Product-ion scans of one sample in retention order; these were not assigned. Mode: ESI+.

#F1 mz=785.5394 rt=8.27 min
83.0814   1.10, 213.1162   1.03, 215.1252   1.05, 279.2354   1.52, 309.2791   3.85,
624.5628   1.10, 698.4540   1.25, 781.3958   1.05, 781.5071   1.50, 782.0103   1.50,
782.4805   1.52, 782.5105   1.96, 782.5577   1.79, 782.9966   1.45, 783.0436   1.77,
783.4390   3.21, 783.5045   1.42, 783.5612   2.57, 783.6151   1.25, 783.8716   1.18,
784.0045   3.46, 785.5378   100.00

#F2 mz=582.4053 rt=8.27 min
87.0412   5.10, 91.0572   3.16, 108.0846   2.75, 115.1111   4.08, 123.1109   2.75,
147.1087   3.16, 163.1477   2.85, 183.9768   2.85, 185.1389   5.81, 214.1567   3.57,
233.1403   2.96, 283.2608   3.47, 355.2868   2.85, 579.4332   2.85, 579.8525   2.96,
579.8797   3.77, 579.9636   3.36, 580.3852   4.08, 580.4633   2.85, 580.8643   4.69,
580.8945   3.36, 582.4067   100.00

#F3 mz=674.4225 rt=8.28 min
157.1195   4.06, 195.1266   4.19, 227.2000   34.42, 261.1298   3.80, 323.2682   3.67,
325.2827   9.16, 337.2666   4.45, 339.2096   4.06, 339.3287   5.24, 469.3391   3.80,
481.3269   4.06, 619.5347   4.32, 632.7137   4.58, 635.8442   4.32, 643.4162   5.50,
652.4705   4.97, 670.7655   5.11, 671.4721   40.31, 671.9384   14.00, 672.4686   16.75,
672.9162   4.97, 674.4231   100.00

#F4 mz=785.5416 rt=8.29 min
117.0875   2.67, 175.1346   3.33, 263.2329   2.20, 305.1866   2.53, 309.2777   5.29,
311.2923   1.78, 321.2368   2.48, 329.3312   1.83, 387.1763   1.78, 698.4562   2.16,
729.5125   2.02, 749.5661   1.87, 781.5032   3.70, 781.5547   3.61, 781.9866   3.75,
782.4885   6.28, 782.5878   2.06, 782.9921   4.08, 783.5214   7.03, 783.5891   3.19,
783.8884   2.53, 785.5401   100.00

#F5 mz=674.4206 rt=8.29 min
83.0875   7.32, 108.0811   9.61, 175.1026   7.03, 215.1216   8.89, 227.2031   11.91,
228.1936   6.17, 309.2777   13.92, 311.2941   6.03, 339.3224   9.61, 361.2544   5.74,
389.2111   7.60, 505.3358   6.03, 569.3137   6.31, 603.3914   5.88, 671.4944   26.83,
671.9299   9.04, 671.9835   6.46, 672.4044   8.32, 672.4624   23.82, 672.5087   14.78,
672.9026   8.18, 674.4278   100.00

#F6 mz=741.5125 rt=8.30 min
177.1118   1.08, 199.1267   1.73, 215.1247   1.38, 239.1432   1.38, 283.2670   1.14,
309.1463   1.22, 309.2700   1.68, 311.2890   2.52, 363.2054   1.11, 459.3377   0.92,
585.3289   1.14, 725.9222   0.92, 737.4955   1.73, 737.9593   0.95, 738.4648   2.33,
738.5408   0.92, 738.5862   1.03, 738.9860   2.01, 739.4996   4.85, 739.5988   1.06,
739.7791   1.03, 741.5109   100.00

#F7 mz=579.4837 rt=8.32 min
89.0601   72.75, 133.0845   73.88, 134.0904   22.22, 149.1274   15.55, 179.1499   15.55,
211.1363   27.78, 243.1755   35.55, 249.1348   16.11, 273.1862   16.11, 297.3190   18.33,
327.1934   26.66, 351.1886   17.77, 405.3416   15.55, 421.2374   18.33, 433.3940   16.66,
435.2954   17.77, 483.3774   16.11, 576.3876   22.78, 577.3220   22.22, 577.4077   92.24,
577.4820   18.88, 579.4863   100.00

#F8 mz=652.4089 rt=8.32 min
165.1259   7.10, 177.1130   5.97, 187.1390   7.74, 199.1374   7.58, 211.1040   6.93,
227.1271   6.45, 227.2031   53.37, 245.1363   7.74, 263.2336   7.74, 309.2749   7.74,
311.2893   5.48, 371.2966   8.71, 462.8288   5.81, 491.3712   7.42, 511.4058   5.48,
602.3671   5.81, 649.4573   15.16, 649.9054   12.10, 649.9476   8.55, 650.4235   9.19,
650.5146   6.29, 652.4082   100.00

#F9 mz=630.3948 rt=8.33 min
171.1243   1.77, 183.1936   1.94, 199.1411   1.83, 205.1216   1.71, 217.0943   1.89,
219.1424   1.83, 227.1988   15.20, 228.2004   2.11, 289.2571   1.83, 311.2947   3.71,
328.7133   1.89, 347.2204   1.83, 358.2021   2.23, 427.3566   1.94, 530.8081   2.23,
531.5018   1.89, 627.3900   2.57, 627.4786   9.48, 627.9165   6.85, 628.4163   4.80,
628.4935   4.91, 630.3964   100.00

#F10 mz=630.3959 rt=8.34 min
143.0812   3.43, 173.1008   3.65, 195.1392   3.11, 215.1269   5.47, 227.1984   34.01,
228.2019   8.80, 309.2846   5.47, 311.2937   5.90, 313.2741   3.11, 353.4127   3.86,
427.3568   3.33, 535.5789   4.08, 571.4288   3.33, 611.2719   3.65, 627.3975   8.80,
627.4818   17.07, 627.8947   5.58, 628.4108   9.98, 628.4434   6.98, 628.4992   6.33,
628.8926   5.36, 630.3950   100.00

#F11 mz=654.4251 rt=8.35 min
177.1107   2.28, 199.1323   2.05, 227.1293   4.11, 227.1989   8.77, 228.2100   2.67,
309.2785   3.72, 311.2948   2.83, 331.1650   2.11, 339.3231   1.89, 381.2223   2.17,
386.7206   1.89, 467.3708   2.44, 483.3669   5.50, 602.4546   2.44, 647.6378   2.00,
650.9185   2.50, 651.4394   11.22, 651.9508   12.77, 652.3649   2.94, 652.4476   9.99,
652.9124   6.05, 654.4232   100.00

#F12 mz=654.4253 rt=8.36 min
177.1023   4.63, 189.1137   7.79, 208.1013   4.18, 227.1277   20.20, 227.2030   17.05,
231.2108   5.64, 281.2433   3.95, 339.2510   3.95, 373.2179   4.52, 381.2250   13.65,
399.2357   9.93, 483.3593   7.34, 602.4319   5.30, 637.4678   4.85, 650.9127   5.42,
651.4379   16.81, 651.4958   11.06, 651.8876   4.40, 651.9435   8.69, 652.4167   19.31,
652.5153   8.13, 654.4323   100.00

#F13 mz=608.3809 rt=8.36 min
171.1428   4.33, 183.0605   2.09, 219.1670   2.45, 227.1969   23.22, 228.2015   7.57,
257.1744   2.67, 263.1495   2.31, 301.2182   3.17, 309.2758   2.67, 319.3637   2.16,
329.1534   2.31, 421.3589   3.17, 441.3470   2.16, 463.3758   2.52, 600.7100   2.09,
605.4271   4.69, 605.4741   4.11, 605.8969   3.60, 606.1172   2.24, 606.4086   2.88,
606.8802   2.38, 608.3816   100.00

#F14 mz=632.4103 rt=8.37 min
95.0849   1.57, 108.0865   2.02, 141.0859   1.82, 145.0998   1.62, 177.1111   1.97,
215.1296   1.57, 227.1991   12.88, 295.1436   1.72, 309.1542   1.57, 311.2927   3.69,
333.1825   2.42, 394.3504   1.67, 411.2198   2.22, 487.3003   1.62, 532.3675   1.87,
627.1023   1.62, 628.9114   2.22, 629.4673   6.37, 629.9227   8.28, 630.4022   12.48,
630.8967   10.00, 632.4112   100.00

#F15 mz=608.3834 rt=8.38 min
85.1034   4.68, 113.1339   3.06, 131.0801   2.89, 133.0880   3.83, 221.1496   2.64,
227.1999   31.91, 228.2063   3.32, 283.2555   3.23, 290.2108   3.06, 309.2735   3.06,
311.2881   3.41, 424.3624   2.64, 463.2014   3.23, 467.3674   3.57, 480.3603   2.98,
565.4429   3.23, 587.4404   2.72, 604.9683   2.89, 605.4698   4.68, 605.8969   6.64,
606.3978   11.24, 608.3819   100.00

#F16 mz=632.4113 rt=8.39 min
89.0576   2.55, 100.0448   1.85, 117.0793   1.73, 133.0776   1.68, 185.1438   1.68,
189.1661   2.08, 209.1430   1.97, 227.1994   16.25, 233.1538   2.26, 309.2788   2.14,
311.2982   2.66, 323.2087   1.68, 377.2159   2.37, 598.1716   1.85, 612.4783   1.91,
621.2408   1.73, 629.4168   3.18, 629.4941   3.70, 629.9382   7.46, 630.4106   7.40,
630.8947   7.87, 632.4108   100.00

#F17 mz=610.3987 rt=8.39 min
120.0738   1.24, 121.1024   1.19, 135.1185   1.41, 177.1154   1.53, 214.1547   1.19,
227.2031   12.74, 228.2038   1.49, 253.1434   1.45, 286.0159   1.36, 309.2803   1.92,
322.1743   1.45, 371.0974   1.41, 375.1862   1.24, 411.3648   3.07, 423.3913   1.32,
607.4370   2.60, 607.9179   4.61, 608.3862   22.29, 608.4630   2.39, 608.7404   1.28,
608.8785   9.04, 610.3988   100.00

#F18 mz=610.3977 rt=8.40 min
95.0830   1.11, 99.0803   0.97, 141.0828   1.00, 161.1287   1.00, 209.1548   1.03,
227.1418   0.84, 227.1971   8.47, 228.2088   1.35, 233.1795   0.84, 265.1360   0.95,
311.1663   0.89, 311.2885   0.97, 411.3608   2.68, 574.5027   1.03, 588.5004   0.92,
607.4131   2.60, 607.4821   1.03, 607.8415   0.95, 607.9289   4.97, 608.4167   7.60,
608.4755   1.46, 610.3976   100.00

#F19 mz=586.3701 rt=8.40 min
115.1107   2.43, 117.0920   2.88, 137.1356   1.81, 141.0896   2.38, 163.1019   1.70,
227.1967   13.96, 228.2005   4.75, 233.1736   2.21, 243.1414   1.92, 303.1903   2.15,
311.2955   2.04, 318.1863   1.70, 349.2587   2.88, 425.3811   1.92, 558.0174   3.39,
582.8865   3.28, 583.4027   3.00, 583.4510   6.73, 583.8941   2.21, 584.3707   3.73,
584.4604   4.13, 586.3687   100.00

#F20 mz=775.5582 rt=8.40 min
89.0576   2.18, 117.0841   1.99, 155.1086   1.15, 227.1264   2.02, 234.1768   1.15,
307.2487   1.15, 309.2777   1.44, 311.2910   1.57, 339.3296   1.28, 340.3320   1.82,
373.1978   1.79, 430.2835   1.15, 463.2580   1.47, 612.5128   1.18, 771.5112   5.15,
771.5623   2.59, 772.0123   5.80, 772.5028   4.39, 772.9785   3.23, 773.5399   9.28,
773.9979   1.82, 775.5530   100.00

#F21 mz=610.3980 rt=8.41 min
81.0678   0.93, 109.0984   0.81, 137.1060   0.86, 165.0984   0.81, 227.1997   11.45,
228.2056   1.27, 273.2018   0.75, 309.2826   0.75, 313.2680   1.27, 337.2744   0.81,
411.3678   1.13, 423.3656   1.31, 435.8210   1.06, 467.3773   1.00, 593.4028   0.79,
607.3781   1.54, 607.4456   1.83, 607.9191   6.72, 608.3862   5.03, 608.4182   6.56,
608.8951   3.74, 610.3973   100.00

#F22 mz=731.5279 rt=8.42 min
99.0851   1.29, 133.0880   1.13, 177.1092   1.46, 276.2099   1.66, 277.2172   1.26,
307.2647   1.29, 309.2769   2.28, 310.2762   1.19, 311.2911   1.26, 343.2441   1.09,
370.3991   1.23, 419.2194   1.09, 638.2083   1.23, 714.2711   1.09, 727.5274   1.52,
727.9633   1.29, 728.4861   6.56, 728.5680   2.09, 728.9786   2.02, 729.5198   7.32,
729.9637   1.36, 731.5286   100.00

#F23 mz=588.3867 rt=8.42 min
115.1123   6.85, 117.0899   7.55, 145.1066   2.22, 164.9630   2.35, 173.1544   6.73,
175.1317   4.51, 182.1794   2.41, 209.0821   2.16, 227.2015   23.60, 233.1762   3.94,
291.2115   2.41, 378.1360   3.30, 411.3498   2.29, 558.0100   4.38, 585.3748   3.49,
585.8773   3.43, 585.9125   5.21, 586.0528   2.29, 586.3620   27.04, 586.4617   3.05,
586.8682   14.84, 588.3834   100.00

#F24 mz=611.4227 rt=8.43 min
85.1023   2.53, 89.0607   3.56, 115.1110   4.80, 117.0965   2.85, 173.1538   3.31,
185.1336   3.63, 214.1554   2.72, 227.2033   4.99, 309.2831   3.37, 411.3640   2.85,
411.4789   2.79, 423.3662   3.50, 428.3540   2.98, 432.3008   2.46, 600.4326   2.59,
608.3636   4.21, 608.4409   2.33, 608.8818   3.44, 608.9357   2.72, 609.3899   5.05,
609.4445   7.90, 611.4257   100.00

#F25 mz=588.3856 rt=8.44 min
115.1109   2.94, 117.0892   3.98, 173.1510   3.12, 175.1311   3.40, 225.9317   1.16,
227.1702   1.96, 227.2017   5.76, 233.1779   1.93, 233.2019   1.29, 257.1783   1.26,
291.2161   1.23, 427.3615   1.19, 558.0188   2.48, 585.3832   1.81, 585.4183   2.66,
585.4712   1.41, 585.9058   4.17, 586.0474   4.04, 586.3656   2.54, 586.4078   2.82,
586.8773   1.26, 588.3856   100.00

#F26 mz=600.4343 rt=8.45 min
81.0293   22.52, 82.0340   13.45, 101.0969   21.34, 115.1112   33.64, 117.0894   20.17,
133.0835   13.45, 173.1523   100.00, 175.1291   18.72, 185.1326   73.67, 214.1543   100.00,
217.1582   11.11, 231.1943   54.68, 243.1761   23.69, 255.1509   14.62, 272.1997   12.28,
290.2332   16.38, 309.2838   11.11, 311.2261   11.11, 370.2635   14.91, 429.2833   15.21,
465.2988   14.62, 597.4249   22.80

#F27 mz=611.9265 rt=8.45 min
117.0921   2.46, 133.0877   2.64, 145.1017   2.55, 175.1534   2.72, 185.1356   2.98,
197.2217   2.46, 253.1345   3.74, 273.2042   2.72, 278.0700   2.89, 411.3623   5.95,
423.3616   4.08, 458.2757   3.14, 467.3673   2.72, 551.3248   3.99, 608.3826   4.76,
608.9494   4.51, 609.3906   4.59, 609.4363   6.55, 609.4913   2.89, 610.3109   2.89,
610.3922   17.85, 611.9264   100.00

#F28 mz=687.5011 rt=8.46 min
177.1092   0.96, 209.1067   1.10, 239.9133   0.74, 267.1094   0.70, 293.2140   0.92,
296.2335   0.76, 298.0805   0.88, 309.2795   0.88, 310.2834   1.58, 311.2954   0.90,
323.2482   0.86, 336.1674   0.84, 355.0730   1.44, 375.1968   1.00, 683.9507   0.92,
684.4325   1.48, 684.4902   1.12, 684.9531   2.99, 685.4091   1.42, 685.4928   10.47,
685.9485   1.68, 687.5015   100.00

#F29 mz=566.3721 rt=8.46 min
87.0455   1.34, 137.1300   1.34, 139.1102   1.61, 145.0828   2.72, 220.1346   1.29,
227.2014   11.06, 228.2045   2.49, 229.2187   1.34, 263.1898   1.43, 280.1763   1.38,
335.1780   1.24, 381.3523   1.24, 391.2776   1.57, 402.7449   1.34, 429.3413   1.38,
509.4040   1.29, 546.5236   2.17, 550.6611   1.24, 560.7932   1.29, 563.4111   2.12,
564.3597   5.11, 566.3704   100.00

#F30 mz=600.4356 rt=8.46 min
81.0297   43.82, 83.0845   18.15, 115.1095   53.06, 117.0894   47.24, 173.1525   67.12,
184.9011   19.17, 185.1336   67.12, 214.1551   100.00, 231.1931   38.70, 233.1704   15.75,
243.1752   40.74, 272.2029   19.17, 273.1986   22.95, 301.2166   19.51, 311.2896   16.09,
371.2424   27.40, 427.2997   22.60, 429.2791   28.76, 487.3210   17.46, 597.3990   19.86,
597.4600   37.65, 598.4260   15.06

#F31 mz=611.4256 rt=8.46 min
81.0302   3.05, 115.1090   2.87, 149.1273   2.44, 159.1167   2.38, 173.1462   2.57,
183.1024   3.18, 199.1285   2.20, 291.2346   2.57, 295.1794   2.75, 309.2758   2.38,
353.2354   3.67, 371.2407   2.93, 411.3647   5.80, 423.3697   3.91, 424.3613   3.18,
467.3766   6.29, 485.3503   3.42, 608.4463   2.32, 608.4962   2.20, 608.9000   2.44,
609.4319   7.82, 611.4244   100.00

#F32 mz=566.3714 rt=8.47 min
81.0664   0.55, 123.1125   0.81, 183.1058   0.60, 193.1530   0.50, 207.1896   0.52,
227.1971   3.84, 228.1999   2.47, 284.2643   0.64, 333.1858   0.52, 405.3545   0.57,
411.3771   0.55, 442.3258   0.56, 466.2818   0.50, 562.8739   0.52, 563.3553   1.63,
563.4285   0.81, 563.9036   1.30, 564.3864   1.35, 564.8616   0.97, 566.3708   100.00

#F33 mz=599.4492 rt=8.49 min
81.0294   0.92, 115.1108   2.02, 117.0930   0.89, 173.1513   2.11, 185.1317   1.57,
186.1335   0.61, 214.1553   1.47, 231.1940   1.12, 243.1703   1.23, 251.1731   0.60,
330.2136   0.73, 411.3552   1.08, 487.3385   0.61, 505.3400   0.60, 543.3842   0.83,
579.4468   0.55, 580.5262   0.61, 596.3967   0.93, 596.4419   0.56, 597.4385   1.47,
597.4773   0.84, 599.4484   100.00

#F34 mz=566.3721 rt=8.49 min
135.1210   1.81, 139.0973   2.21, 145.1021   2.27, 158.1040   1.53, 198.9690   1.53,
201.1049   1.64, 213.1271   2.49, 227.2016   9.07, 244.1612   1.76, 265.2229   1.53,
278.1745   1.53, 282.2563   1.70, 283.2771   2.04, 308.2478   1.53, 312.2946   2.21,
411.3589   5.16, 423.3593   2.61, 488.8007   1.70, 514.8733   1.93, 563.8955   3.97,
564.3602   2.10, 566.3724   100.00

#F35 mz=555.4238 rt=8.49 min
153.0940   0.78, 165.1277   0.81, 175.1468   0.84, 227.2106   1.49, 240.1678   0.94,
280.2574   1.01, 299.2825   0.81, 311.2955   1.14, 324.7647   1.36, 345.1801   0.84,
383.3304   0.97, 411.3559   0.78, 478.7823   0.78, 535.4740   0.78, 537.0760   0.88,
552.3868   1.53, 552.4289   1.20, 552.8900   1.33, 553.3694   2.34, 553.4216   1.27,
553.4879   0.78, 555.4231   100.00

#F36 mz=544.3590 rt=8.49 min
117.0664   1.41, 177.1046   1.63, 182.1633   1.56, 193.1111   1.70, 227.2030   4.89,
245.9310   1.85, 280.2613   2.15, 289.1569   2.07, 407.2207   1.85, 408.3998   2.00,
445.2663   1.56, 485.3310   1.93, 525.2837   1.78, 535.3881   1.56, 541.2348   1.41,
541.3593   2.67, 541.4126   4.52, 541.6125   1.85, 542.3444   2.74, 542.3992   2.67,
542.4558   1.48, 544.3582   100.00

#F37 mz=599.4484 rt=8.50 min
81.0279   0.97, 107.0882   0.84, 115.1106   1.34, 135.1233   1.10, 173.1547   1.89,
175.1250   1.00, 185.1298   0.79, 185.1746   0.92, 214.1523   0.89, 227.2171   1.10,
271.2007   0.89, 299.2549   0.84, 342.2978   0.81, 345.1962   0.81, 411.3452   0.81,
426.3615   1.13, 596.3972   1.94, 596.4553   1.49, 597.3798   0.81, 597.4714   1.68,
597.7401   0.84, 599.4489   100.00

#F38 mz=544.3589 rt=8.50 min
81.0308   2.08, 137.1302   2.32, 183.0577   1.93, 186.9710   2.39, 209.0894   2.39,
226.9693   1.93, 227.1993   11.12, 254.2466   1.78, 259.1341   1.93, 261.1810   1.93,
273.2263   2.01, 448.8239   3.01, 509.1470   2.16, 511.4658   1.85, 541.2336   2.63,
541.3837   3.78, 541.4106   3.78, 541.4375   3.09, 541.8865   2.63, 542.3910   3.16,
542.4189   2.47, 544.3587   100.00

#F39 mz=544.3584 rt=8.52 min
81.0741   2.78, 115.0761   2.60, 143.1050   2.08, 151.1496   2.34, 171.0048   2.08,
184.8852   2.26, 193.0131   2.26, 214.1312   2.52, 227.1992   8.59, 228.2086   4.17,
239.2303   2.00, 245.1651   1.91, 307.1591   2.86, 307.2656   2.08, 309.2001   2.17,
351.2122   2.08, 509.3222   2.00, 541.4047   6.25, 542.3651   2.34, 542.4196   2.26,
542.4810   6.08, 544.3577   100.00

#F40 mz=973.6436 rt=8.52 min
125.0921   1.54, 177.0991   1.31, 227.1973   2.10, 281.2347   2.14, 321.2527   1.35,
355.1922   1.43, 630.3973   1.24, 668.3759   1.31, 718.3925   1.24, 848.9106   1.20,
887.5619   1.39, 894.5468   1.43, 959.5870   1.20, 969.6355   3.57, 969.6853   2.07,
970.6003   2.44, 970.6823   4.69, 970.9269   1.31, 971.6185   2.59, 971.7139   6.57,
971.7745   1.39, 973.6426   100.00

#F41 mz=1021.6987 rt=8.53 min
227.1358   0.64, 227.1988   7.25, 228.2044   1.77, 309.2765   0.76, 325.2857   0.56,
331.1739   0.73, 343.1436   0.54, 821.5212   1.14, 822.5471   0.54, 852.5688   0.56,
1017.1879   0.60, 1017.6386   1.81, 1017.6895   2.25, 1017.7457   2.60, 1018.1221   0.83,
1018.6749   2.66, 1018.7657   1.14, 1019.1622   1.26, 1019.6233   0.56, 1019.6719   1.43,
1019.7626   0.83, 1021.7003   100.00

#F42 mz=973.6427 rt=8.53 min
194.1102   1.58, 227.2030   2.07, 228.1984   1.87, 297.2874   2.12, 309.2766   4.19,
323.2530   2.02, 420.9171   1.72, 512.6684   1.68, 573.4207   1.68, 773.4822   1.97,
774.4681   2.12, 888.6132   1.92, 910.8731   1.63, 920.0411   1.63, 963.1924   1.63,
969.9167   2.96, 970.6229   4.48, 970.7675   1.82, 971.6605   4.73, 971.6958   8.08,
972.1291   2.27, 973.6409   100.00

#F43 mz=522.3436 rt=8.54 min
93.0765   5.40, 101.0590   6.10, 121.0967   7.98, 123.0442   6.57, 169.1242   5.87,
173.1363   7.75, 181.0770   9.63, 188.0430   7.28, 209.1080   6.57, 227.1979   10.10,
235.1140   5.87, 240.1011   6.57, 285.2822   5.40, 298.3413   7.04, 313.2151   5.40,
385.1794   7.28, 490.3711   5.40, 519.3152   6.57, 519.3623   7.04, 519.4684   5.40,
519.8323   5.87, 522.3453   100.00

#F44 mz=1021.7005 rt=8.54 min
227.2008   3.72, 228.2034   0.76, 283.2604   1.16, 821.5283   0.73, 822.5154   0.52,
1016.7722   0.62, 1017.6556   1.64, 1017.7454   1.61, 1018.1239   0.51, 1018.6798   1.85,
1018.7454   1.52, 1018.9288   0.56, 1018.9744   0.66, 1019.1749   0.53, 1019.5647   0.69,
1019.6779   1.82, 1019.7516   0.72, 1021.7012   100.00

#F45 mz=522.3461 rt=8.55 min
111.0784   5.03, 123.1149   4.27, 133.0935   3.81, 137.0740   4.12, 169.1104   3.66,
177.1016   4.42, 189.0851   3.35, 227.1326   4.57, 272.0317   4.12, 292.3044   4.42,
298.3427   4.42, 408.2739   3.66, 409.6819   4.27, 442.9797   4.42, 460.2596   5.33,
506.3688   3.51, 506.7984   3.66, 516.5997   3.81, 519.3168   4.72, 519.3998   7.47,
520.3661   3.66, 522.3444   100.00

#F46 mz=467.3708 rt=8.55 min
109.0993   10.91, 110.1062   6.92, 111.0823   6.92, 135.1171   7.45, 137.0965   4.25,
165.0349   6.12, 169.0792   4.79, 242.2889   5.05, 255.1696   5.85, 279.2321   8.78,
290.1331   5.32, 305.0197   5.05, 319.0580   9.84, 345.2628   5.05, 400.3612   4.79,
408.4153   5.32, 427.3731   5.05, 447.3610   9.31, 449.3402   4.79, 465.2124   8.78,
465.3268   9.31, 467.3722   100.00

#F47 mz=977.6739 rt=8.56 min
177.1107   0.94, 187.1287   0.67, 215.1392   0.67, 227.2026   4.13, 228.2022   0.79,
307.2640   0.84, 309.2722   1.20, 689.8484   0.60, 777.5037   1.85, 778.4976   0.84,
951.5818   0.72, 968.9590   0.72, 973.6406   4.33, 973.7047   2.87, 974.6395   4.41,
974.7206   2.44, 975.1105   0.87, 975.5843   0.65, 975.6614   1.62, 975.7018   2.06,
976.1125   0.99, 977.6752   100.00

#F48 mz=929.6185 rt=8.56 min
141.0500   1.81, 153.0868   1.76, 159.1151   2.44, 191.0733   1.86, 215.1325   2.07,
227.1994   3.27, 253.1587   1.76, 568.3506   2.33, 695.4982   1.81, 730.4491   2.02,
844.5825   2.44, 846.5460   2.59, 885.1448   1.92, 925.5900   2.75, 925.6561   3.42,
926.0875   2.44, 926.6416   3.88, 927.0788   1.97, 927.5810   2.80, 927.6723   5.29,
928.1140   2.69, 929.6183   100.00

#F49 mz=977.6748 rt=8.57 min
227.2003   3.22, 228.2013   0.68, 777.5011   1.64, 890.5540   0.68, 973.6403   1.77,
973.7261   2.06, 974.6484   1.02, 974.7272   0.89, 975.1277   0.82, 975.6333   0.69,
976.1306   0.72, 977.6729   100.00

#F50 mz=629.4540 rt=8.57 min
99.0802   15.25, 109.1031   17.69, 115.1134   33.23, 117.0949   26.83, 157.1188   12.50,
173.1411   18.30, 174.1564   21.03, 185.1329   100.00, 211.0934   13.11, 214.1547   32.32,
233.1761   14.03, 243.1755   31.71, 272.2028   26.83, 272.7025   17.38, 359.2510   12.50,
485.3303   11.58, 625.4071   11.58, 625.9017   15.86, 626.4208   56.10, 626.4641   35.06,
626.9205   39.94, 627.4291   29.88

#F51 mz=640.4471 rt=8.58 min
161.1307   3.85, 169.1012   2.98, 197.1331   3.56, 198.1371   3.95, 211.0901   5.68,
214.1502   8.47, 272.1979   2.89, 311.2971   5.39, 313.2693   2.60, 351.3062   2.79,
363.2655   3.66, 379.7259   2.60, 411.3351   2.60, 483.3662   3.08, 602.5910   3.18,
637.4349   9.05, 637.4879   8.38, 637.9730   6.64, 638.4395   8.76, 638.5059   3.18,
638.7476   2.79, 640.4449   100.00

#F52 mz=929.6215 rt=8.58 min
227.2007   21.33, 228.2048   4.98, 265.1763   4.72, 311.2895   5.36, 645.4545   5.49,
845.0402   5.49, 846.5306   5.49, 870.5391   6.38, 878.5137   5.24, 921.1166   5.75,
925.1104   5.24, 925.6129   9.96, 925.6472   11.11, 925.7050   4.85, 926.0773   10.35,
926.6177   10.60, 926.6666   9.32, 926.7373   5.36, 927.5968   10.73, 927.6428   12.65,
927.9078   4.72, 929.6183   100.00

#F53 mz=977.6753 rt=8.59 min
227.2011   4.37, 228.2008   1.56, 309.2810   1.03, 311.2959   0.61, 777.4983   1.59,
973.6521   1.98, 973.7275   2.22, 974.1345   0.52, 974.6293   0.86, 974.7152   1.54,
975.6450   1.17, 976.1118   0.75, 977.6733   100.00

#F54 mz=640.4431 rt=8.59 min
89.0622   2.94, 101.0950   2.43, 115.1126   2.75, 145.0990   2.24, 149.1464   1.99,
173.0905   2.69, 211.0957   2.43, 214.1521   3.52, 243.1678   2.24, 283.2610   2.11,
285.2605   2.18, 330.2679   2.11, 333.1940   2.11, 624.0505   2.30, 636.9180   4.61,
637.4048   3.07, 637.4557   7.30, 637.9142   3.91, 637.9635   3.78, 638.4484   3.33,
638.9045   3.39, 640.4476   100.00

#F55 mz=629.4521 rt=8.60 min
81.0316   46.88, 115.1091   28.20, 117.0905   22.55, 173.1513   85.16, 174.1568   16.32,
185.1328   86.67, 214.1532   100.00, 231.1954   29.08, 233.1755   24.33, 243.1749   46.88,
272.1951   40.65, 301.2227   18.69, 311.2190   16.92, 371.2454   27.59, 429.2736   30.27,
503.3566   17.50, 625.4637   14.83, 626.4152   20.47, 626.4991   20.47, 627.4125   34.13,
627.4526   28.78, 627.4992   26.12

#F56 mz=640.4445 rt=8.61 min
84.0897   1.33, 173.1553   3.95, 185.1350   1.81, 208.8954   1.37, 214.1543   1.77,
217.1945   1.37, 218.8687   1.37, 243.1752   2.14, 261.1293   1.37, 323.2520   1.77,
330.2439   1.37, 361.1970   1.45, 411.3697   1.61, 596.0706   1.57, 636.8948   1.69,
637.4180   1.90, 637.4684   2.54, 637.5012   1.97, 637.9490   2.98, 638.4053   1.33,
638.4972   2.26, 640.4438   100.00

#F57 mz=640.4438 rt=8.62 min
115.1142   2.76, 177.0559   1.43, 177.1166   1.57, 195.1405   1.47, 214.1574   3.92,
243.1733   3.04, 269.1696   1.57, 309.2783   1.89, 314.2479   1.66, 481.4000   1.57,
503.3206   1.66, 510.8163   1.52, 619.0562   1.70, 633.9090   1.47, 637.3075   1.57,
637.4586   4.10, 637.5021   2.26, 637.9672   2.63, 638.4415   3.68, 638.4813   2.99,
638.5388   1.70, 640.4461   100.00

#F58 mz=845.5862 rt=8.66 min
109.1042   3.24, 117.0866   3.03, 143.1059   2.62, 175.1361   2.26, 309.2857   2.21,
311.2889   2.88, 313.1971   2.47, 323.2598   2.73, 333.2689   2.11, 568.3740   2.67,
645.4335   2.78, 702.9080   2.01, 758.4945   2.83, 808.5867   2.83, 820.8929   2.42,
841.5477   5.86, 841.6193   2.73, 842.5696   8.17, 843.0986   4.17, 843.1842   2.57,
843.5768   16.09, 845.5887   100.00

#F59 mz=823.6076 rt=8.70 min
87.0433   4.54, 99.0791   4.30, 115.0784   5.44, 117.0876   7.31, 157.1235   5.36,
175.1266   5.68, 178.0920   4.14, 204.1508   5.52, 227.1994   100.00, 228.1992   17.13,
233.1712   7.23, 246.1563   3.81, 309.2773   3.57, 311.2913   3.73, 611.0278   3.41,
819.5051   3.57, 819.5649   5.36, 819.6061   4.22, 820.0078   3.65, 820.5276   6.90,
822.0410   3.57, 823.6143   4.22

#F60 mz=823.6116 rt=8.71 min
87.0449   8.78, 101.0587   15.42, 117.0897   11.13, 157.1165   9.00, 158.1239   8.78,
175.1296   25.90, 204.1545   14.56, 227.1999   100.00, 228.2007   10.06, 233.1725   17.55,
307.2640   10.06, 309.2753   15.20, 320.2292   9.21, 728.4926   9.21, 736.4933   10.49,
819.5327   12.63, 819.6124   13.71, 820.0357   10.49, 820.5929   10.28, 821.0198   9.85,
821.5788   23.13, 821.6225   25.90
